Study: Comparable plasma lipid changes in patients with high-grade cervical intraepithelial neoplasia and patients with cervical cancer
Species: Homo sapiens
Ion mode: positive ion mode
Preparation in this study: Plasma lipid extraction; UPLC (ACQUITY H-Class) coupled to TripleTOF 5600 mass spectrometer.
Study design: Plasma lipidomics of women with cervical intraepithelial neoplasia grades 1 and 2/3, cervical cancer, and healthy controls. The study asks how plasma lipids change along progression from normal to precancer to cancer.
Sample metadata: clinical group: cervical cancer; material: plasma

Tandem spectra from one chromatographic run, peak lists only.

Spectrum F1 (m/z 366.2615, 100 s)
88.1109:100 88.1135:50 88.1188:35 354.0129:5 366.2605:45

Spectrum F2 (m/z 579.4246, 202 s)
111.1156:5 301.1447:9 570.9128:19 570.9297:19 571.4194:9 577.6100:9 579.4178:67 579.4247:100

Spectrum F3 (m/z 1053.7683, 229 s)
431.7933:6 657.3611:6 929.9457:6 931.6656:6 933.7109:6 946.9208:6 947.8993:6 950.7071:6 960.4993:6 1053.7561:99 1053.7837:100

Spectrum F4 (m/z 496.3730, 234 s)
88.1148:11 479.4018:11 496.3658:100 496.3784:77

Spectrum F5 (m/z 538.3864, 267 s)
505.0866:15 521.1397:20 522.1433:15 538.3877:100

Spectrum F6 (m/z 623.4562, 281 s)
58.9081:3 59.0655:10 579.8638:6 621.5296:6 623.4508:100 623.4614:93

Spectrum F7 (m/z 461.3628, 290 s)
318.2023:15 452.8426:46 452.8517:46 452.8577:53 452.8637:31 453.3509:15 459.2573:8 459.2846:8 461.3580:100 461.3641:100

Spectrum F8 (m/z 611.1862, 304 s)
221.0796:5 401.9864:5 465.8841:5 490.0499:5 504.9112:5 611.1818:100 611.1888:83

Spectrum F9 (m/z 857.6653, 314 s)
415.2670:4 795.4590:4 795.8655:4 798.2389:4 855.0410:8 857.6624:100 857.6707:96

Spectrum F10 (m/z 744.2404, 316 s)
59.0655:16 727.5480:16 744.2319:91 744.2473:100

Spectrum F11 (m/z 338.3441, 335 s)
59.0623:28 88.1148:11 97.0995:11 321.2005:11 321.3069:11 338.3460:100

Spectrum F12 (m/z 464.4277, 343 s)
447.1112:17 447.1292:28 447.1351:22 447.3742:22 447.3921:39 447.3981:83 447.4101:100 464.4242:50

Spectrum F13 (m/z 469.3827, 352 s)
132.1348:5 238.9674:5 283.1678:5 340.2101:11 381.0357:5 409.3375:5 425.2281:5 425.9130:5 452.3768:5 452.8517:5 456.4519:5 460.8575:17 469.3802:89 469.3894:100

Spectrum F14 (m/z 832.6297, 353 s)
495.2626:5 730.5747:5 740.5992:5 750.5449:5 770.7489:5 771.0588:5 772.4483:5 832.6205:47 832.6328:100 832.6409:63

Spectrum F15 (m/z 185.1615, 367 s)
83.0171:12 84.0812:24 93.0564:24 125.0204:38 185.1612:87 185.1650:100

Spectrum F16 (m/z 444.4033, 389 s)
185.1151:43 185.1247:20 297.2373:20 315.2477:16 427.3545:46 427.3661:54 427.3749:93 427.3837:100 427.3924:49 444.3975:46

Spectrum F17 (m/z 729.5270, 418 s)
184.0764:9 729.5245:100 729.5321:81

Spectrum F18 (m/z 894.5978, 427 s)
124.9950:3 184.0782:3 806.8032:3 813.0195:6 891.7999:6 894.5867:100 894.5994:86 894.6079:67

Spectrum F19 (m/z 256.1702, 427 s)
84.0809:9 89.0588:9 127.0886:9 133.0845:14 177.1081:9 195.9175:9 196.9135:9 214.1203:9 239.1413:41 239.1479:100 239.1544:32 239.1763:9 256.1684:36 256.1729:27

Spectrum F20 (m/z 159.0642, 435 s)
54.9883:4 98.9727:100 98.9756:70 98.9812:47 98.9868:17 99.9761:8 159.0663:8

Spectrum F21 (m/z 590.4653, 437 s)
59.0600:6 59.0655:11 431.0297:6 462.9269:6 504.8977:6 505.5424:6 517.3583:6 529.0963:6 545.7776:6 545.9196:6 590.4577:99 590.4645:100

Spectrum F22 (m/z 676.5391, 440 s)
59.0621:6 87.1030:6 104.1090:6 184.0705:12 184.0800:12 185.0686:6 397.3116:6 445.3593:6 528.7167:6 528.9474:6 552.7817:6 571.8550:6 676.5351:100 676.5461:88

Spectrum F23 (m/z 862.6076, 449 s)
804.5095:19 804.5255:76 804.5336:43 804.5456:62 804.5536:77 804.5616:72 804.5736:52 862.6007:71 862.6090:100 862.6173:71

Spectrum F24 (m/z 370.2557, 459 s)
59.0623:4 361.2538:17 370.2516:100 370.2570:83

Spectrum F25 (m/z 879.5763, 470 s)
602.5013:25 602.5117:50 602.5221:50 862.5428:41 879.5685:100 879.5811:67

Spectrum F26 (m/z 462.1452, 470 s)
340.9997:7 341.0205:18 429.0790:22 429.0849:30 429.1024:30 445.0883:11 445.1062:45 445.1122:67 445.1181:70 445.1241:100 445.1420:18 462.1437:45 462.1498:63

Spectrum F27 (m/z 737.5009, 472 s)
681.4428:5 737.4944:100 737.5060:55

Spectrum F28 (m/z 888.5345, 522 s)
807.5380:13 807.5500:25 807.5661:21 807.5822:25 865.6160:17 888.5331:100

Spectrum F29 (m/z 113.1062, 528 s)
55.0188:5 56.0528:5 67.0523:5 69.0359:5 70.0669:5 71.0222:5 71.0841:5 80.0486:5 85.0011:5 85.0701:5 95.0501:5 113.1024:55 113.1069:100 113.1099:61

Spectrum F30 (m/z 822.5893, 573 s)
110.9400:2 518.3073:4 778.0286:6 796.5220:4 820.5379:4 822.5870:100 822.5952:70

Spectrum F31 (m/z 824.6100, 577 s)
184.0747:13 766.5521:17 784.5650:35 784.5729:57 784.5967:39 824.6068:100

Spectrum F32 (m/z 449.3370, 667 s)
58.8911:6 59.0614:75 59.0701:25 366.2273:6 378.7541:6 389.1245:6 393.0810:6 431.0881:6 431.3375:6 432.2182:6 443.9612:6 449.3360:100

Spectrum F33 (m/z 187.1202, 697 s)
60.0843:7 72.9993:7 88.0222:13 88.0288:13 104.9906:7 104.9934:13 127.0810:7 127.9586:13 138.9624:7 145.0945:20 169.9618:13 187.1216:100

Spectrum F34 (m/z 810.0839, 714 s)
184.0652:32 184.0786:65 794.5817:65 794.6255:100

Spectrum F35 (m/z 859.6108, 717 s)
801.6108:12 836.5865:8 836.6274:20 856.9086:8 859.6073:65 859.6198:100

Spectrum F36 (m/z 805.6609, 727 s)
746.5922:12 747.5692:33 747.5886:75 747.6040:58 747.6156:79 805.6514:100 805.6594:86 805.6674:57

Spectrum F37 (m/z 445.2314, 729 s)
59.0624:21 428.3914:11 429.0906:11 445.2253:100 445.2372:71

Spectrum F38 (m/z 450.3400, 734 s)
59.0600:39 59.0654:33 59.0784:5 59.9001:5 60.0642:11 60.0850:5 172.1049:5 280.1934:5 365.7600:5 373.2368:5 390.0786:5 433.2650:5 450.3464:100

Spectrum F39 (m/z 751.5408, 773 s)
120.9746:5 495.2364:5 517.0085:5 555.2658:5 627.7792:5 636.7640:5 648.7278:5 658.7778:5 664.0576:5 664.1012:5 667.2106:5 689.8701:5 751.5344:100 751.5460:58

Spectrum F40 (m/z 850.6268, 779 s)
546.3497:20 760.6295:13 763.5743:13 791.6133:13 792.5956:13 792.6194:39 850.6251:100 850.6334:74

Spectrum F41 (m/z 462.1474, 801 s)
318.7159:6 341.0175:16 341.0305:13 429.0725:16 429.0843:20 429.0930:40 429.1018:13 445.1055:37 445.1145:70 445.1204:100 445.1264:66 462.1430:63 462.1491:63

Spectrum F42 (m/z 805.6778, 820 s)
799.6511:16 799.6790:13 805.6674:89 805.6754:77 805.6834:100

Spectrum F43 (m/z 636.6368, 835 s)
59.0601:9 636.6352:100

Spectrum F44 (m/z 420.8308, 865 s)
59.0701:4 338.9593:9 411.8183:9 420.8271:100

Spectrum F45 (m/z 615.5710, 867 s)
580.5273:60 580.5341:100 580.5409:56 598.5509:24 615.5628:69 615.5734:73

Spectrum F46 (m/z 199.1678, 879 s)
69.0745:16 98.9740:21 98.9825:21 111.1185:16 111.1214:16 138.9687:10 157.9773:21 158.0093:63 158.0129:100 158.0200:31 180.9912:10 199.1681:31

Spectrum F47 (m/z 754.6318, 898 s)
672.5939:33 672.6085:41 672.6159:49 672.6269:57 672.6379:33 754.6249:92 754.6404:100

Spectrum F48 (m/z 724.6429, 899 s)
465.3932:10 724.6434:85 724.6511:100

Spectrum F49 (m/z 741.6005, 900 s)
59.0655:6 741.5904:54 741.6019:100

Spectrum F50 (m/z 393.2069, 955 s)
59.0658:9 149.0216:24 150.0253:14 167.0312:14 393.2105:100

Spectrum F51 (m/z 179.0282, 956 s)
118.9750:9 120.9698:14 120.9761:27 120.9838:27 137.9962:41 138.0012:45 138.0061:18 148.9885:14 162.0003:14 179.0277:64 179.0315:100

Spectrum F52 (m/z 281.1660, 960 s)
149.0178:50 149.0230:100 150.0233:62 150.0268:74 151.0270:74 206.0869:38 207.0819:50 207.0860:74

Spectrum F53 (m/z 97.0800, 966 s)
55.0574:6 56.0505:6 56.0526:6 56.0547:6 56.0589:6 69.0757:6 78.9913:6 80.9764:6 81.0438:6 97.0773:100 97.0786:71 97.0800:76 97.0814:100 97.0828:29

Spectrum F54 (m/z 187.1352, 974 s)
88.0258:12 104.9887:19 104.9959:31 127.9581:31 145.0924:19 145.0975:25 169.9669:100 169.9724:56 169.9779:25 187.1327:75

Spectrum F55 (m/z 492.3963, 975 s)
102.1236:26 102.1264:58 102.1336:37 492.3978:100

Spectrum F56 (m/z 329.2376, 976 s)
174.9860:64 176.9897:36 250.9913:14 250.9957:29 252.9919:36 252.9986:22 285.0170:14 329.2360:100

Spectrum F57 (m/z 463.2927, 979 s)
179.0201:14 446.1107:38 446.1197:48 446.1376:33 463.2859:81 463.2950:100

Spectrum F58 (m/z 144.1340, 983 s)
59.0754:8 60.0459:13 74.1007:8 85.0975:8 102.0908:8 102.0951:13 144.1379:100

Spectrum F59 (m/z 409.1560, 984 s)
59.0623:13 244.9514:13 349.1647:13 351.1661:26 351.1820:20 409.1539:86 409.1596:100

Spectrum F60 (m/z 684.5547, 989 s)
684.1843:35 684.1917:31 684.2065:35 684.3248:11 684.4098:20 684.4911:15 684.5281:27 684.5392:58 684.5466:65 684.5540:73 684.5651:100 684.5762:42 684.5836:42 684.6131:27

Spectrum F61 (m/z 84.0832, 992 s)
57.0418:5 84.0799:100 84.0838:74 84.0864:53

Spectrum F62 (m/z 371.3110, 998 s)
59.0655:100 133.0847:58

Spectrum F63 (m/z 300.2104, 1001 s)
89.0616:22 133.0846:11 177.1102:11 195.1235:11 214.9960:11 242.0409:11 283.1671:72 283.1742:78 283.1790:100 283.1837:39 283.2574:11 288.1483:5 300.2086:45

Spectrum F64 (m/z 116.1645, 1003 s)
72.0820:5 74.0992:100

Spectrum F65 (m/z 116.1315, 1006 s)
72.0831:4 74.0990:100

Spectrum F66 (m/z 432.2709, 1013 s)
112.0710:9 154.1161:46 154.1214:46 177.1067:9 415.2465:18 415.2551:23 432.2690:100 432.2748:63

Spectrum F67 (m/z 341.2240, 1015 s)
59.0622:50 179.0222:38 239.0872:24 283.0581:24 341.2190:87 341.2242:100

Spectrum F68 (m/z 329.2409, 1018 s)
98.9894:31 174.9898:38 174.9992:31 176.9841:31 176.9897:31 246.9451:23 250.9936:31 252.9898:31 329.2413:100

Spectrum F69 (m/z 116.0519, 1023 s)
72.0798:4 74.0981:100

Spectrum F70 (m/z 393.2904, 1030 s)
149.0229:74 150.0267:74 281.1593:38 393.2889:74 393.2945:100

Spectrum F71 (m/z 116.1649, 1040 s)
72.0833:6 74.0981:100

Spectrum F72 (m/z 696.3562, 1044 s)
696.1600:15 696.2233:15 696.3016:15 696.3352:25 696.3464:100 696.3575:70 696.3651:90 696.3725:60 696.4023:35 696.4172:15 696.4396:25 696.5067:15 696.5179:15 696.5664:15

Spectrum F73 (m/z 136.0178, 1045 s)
55.0572:5 65.0403:5 70.0689:5 74.0675:5 76.9352:5 83.0915:5 90.0670:5 91.0525:5 97.9980:5 107.0823:5 109.0135:10 118.0904:5 136.0148:31 136.0198:100

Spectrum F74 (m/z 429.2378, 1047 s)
59.0624:10 429.2368:55 429.2427:100

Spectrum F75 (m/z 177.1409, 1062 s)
57.0438:20 59.0503:90 59.0557:80 101.0924:30 101.0966:40 101.0995:70 149.0249:50 159.1324:30 177.1406:70 177.1444:100

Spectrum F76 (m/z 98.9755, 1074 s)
54.9872:17 58.0718:7 62.9709:3 80.9764:3 98.9740:100 98.9768:83

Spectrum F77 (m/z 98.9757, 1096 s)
54.9872:17 54.9914:13 58.0675:20 58.0740:10 71.0649:6 71.0923:7 72.0474:7 98.9727:65 98.9755:82 98.9783:100

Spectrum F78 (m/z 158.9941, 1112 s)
54.9851:11 54.9988:5 56.9671:5 88.0260:5 96.9896:5 97.9912:5 98.9727:100 98.9755:100 98.9812:50 114.0614:5 158.9933:22 158.9968:39

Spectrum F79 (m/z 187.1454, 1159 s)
60.0818:50 71.0553:50 88.0233:100 104.9975:50 105.0265:50 125.0028:50 127.0457:50 127.1206:50 128.0830:50 145.1010:100 145.9225:100 155.1173:100 169.9634:100

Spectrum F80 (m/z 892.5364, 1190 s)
848.8421:6 861.5930:6 861.6801:6 861.7796:13 861.9040:6 862.1778:6 862.2234:6 862.6882:6 870.6285:6 871.6418:6 883.9655:6 892.5262:100 892.5389:63 892.5474:89
